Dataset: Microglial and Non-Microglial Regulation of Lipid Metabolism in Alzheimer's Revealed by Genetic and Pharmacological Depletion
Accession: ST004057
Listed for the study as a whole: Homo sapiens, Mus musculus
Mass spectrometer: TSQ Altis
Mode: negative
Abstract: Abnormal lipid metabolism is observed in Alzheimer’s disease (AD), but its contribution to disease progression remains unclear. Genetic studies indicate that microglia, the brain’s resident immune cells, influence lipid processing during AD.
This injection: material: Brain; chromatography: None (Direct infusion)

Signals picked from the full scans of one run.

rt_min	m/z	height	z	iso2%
0.05	775.0	8.0e4	-	-
0.05	748.3	4.6e4	-	-
0.08	602.1	5.8e4	-	-
0.08	777.9	4.6e4	-	-
0.08	615.6	4.2e4	-	-
0.09	953.4	1.3e5	-	-
0.09	975.6	9.2e4	-	-
0.09	984.4	8.0e4	-	-
0.09	884.4	7.9e4	-	-
0.09	966.3	7.4e4	-	-
0.09	998.9	6.4e4	-	-
0.09	945.7	5.6e4	-	-
0.09	950.9	5.6e4	-	-
0.09	949.5	5.5e4	-	-
0.09	931.9	5.4e4	-	-
0.09	971.9	4.7e4	-	-
0.09	937.4	4.6e4	-	-
0.11	761.1	1.2e5	-	-
0.11	854.7	1.0e5	-	-
0.11	743.6	9.9e4	-	-
0.11	872.7	9.5e4	-	-
0.11	630.9	9.3e4	-	-
0.11	869.4	9.2e4	-	-
0.11	890.4	9.0e4	-	-
0.11	612.9	8.7e4	-	-
0.11	871.9	8.5e4	-	-
0.11	868.2	8.5e4	-	-
0.11	893.0	8.5e4	1	-
0.11	610.6	8.4e4	-	-
0.11	961.9	8.2e4	-	-
0.11	884.8	7.9e4	-	-
0.11	894.7	7.7e4	-	-
0.11	859.7	7.5e4	-	-
0.11	987.8	7.5e4	-	-
0.11	811.7	7.4e4	-	-
0.11	636.6	7.2e4	1	-
0.11	879.8	6.9e4	-	-
0.11	641.8	6.8e4	-	-
0.11	946.6	6.4e4	1	-
0.11	907.2	6.3e4	-	-
0.11	945.0	6.3e4	-	-
0.11	957.3	6.2e4	-	-
0.11	972.7	5.9e4	-	-
0.11	909.9	5.7e4	-	-
0.11	931.1	5.2e4	-	-
0.11	669.7	4.8e4	-	-
0.12	791.7	1.5e5	-	-
0.12	848.5	1.1e5	-	-
0.12	894.3	1.1e5	1	-
0.12	729.6	1.1e5	-	-
0.12	703.3	9.6e4	-	-
0.12	787.6	9.5e4	-	-
0.12	619.2	9.4e4	-	-
0.12	827.3	9.2e4	-	-
0.12	602.8	9.1e4	-	-
0.12	736.2	9.0e4	-	-
0.12	820.1	9.0e4	-	-
0.12	691.8	9.0e4	-	-
0.12	725.9	8.8e4	-	-
0.12	640.9	8.7e4	-	-
0.12	657.3	8.6e4	-	-
0.12	850.4	8.6e4	-	-
0.12	926.7	8.1e4	-	-
0.12	804.0	7.9e4	-	-
0.12	801.2	7.9e4	-	-
0.12	648.1	7.5e4	-	-
0.12	989.9	7.5e4	-	-
0.12	613.8	7.2e4	-	-
0.12	625.4	6.6e4	-	-
0.12	665.9	6.6e4	-	-
0.12	901.8	6.5e4	-	-
0.12	899.8	6.4e4	-	-
0.12	970.2	6.3e4	-	-
0.12	973.5	6.3e4	-	-
0.12	916.7	6.1e4	1	-
0.12	635.5	5.9e4	-	-
0.12	803.2	5.7e4	-	-
0.12	903.3	5.5e4	-	-
0.12	995.7	5.4e4	-	-
0.12	941.9	5.2e4	-	-
0.13	821.4	1.1e5	-	-
0.13	761.5	1.1e5	-	-
0.13	681.2	8.6e4	-	-
0.13	685.2	8.6e4	-	-
0.13	702.9	8.2e4	-	-
0.13	784.4	8.0e4	-	-
0.13	779.5	7.7e4	-	-
0.13	785.3	7.6e4	-	-
0.13	799.4	7.2e4	-	-
0.13	745.7	7.2e4	-	-
0.13	734.3	7.0e4	-	-
0.13	682.1	6.8e4	-	-
0.13	902.7	6.5e4	-	-
0.13	907.8	6.4e4	-	-
0.13	919.3	6.3e4	-	-
0.13	905.2	6.2e4	-	-
0.13	618.3	6.1e4	-	-
0.13	954.2	6.1e4	-	-
0.13	914.3	4.8e4	-	-
0.13	936.0	4.7e4	-	-
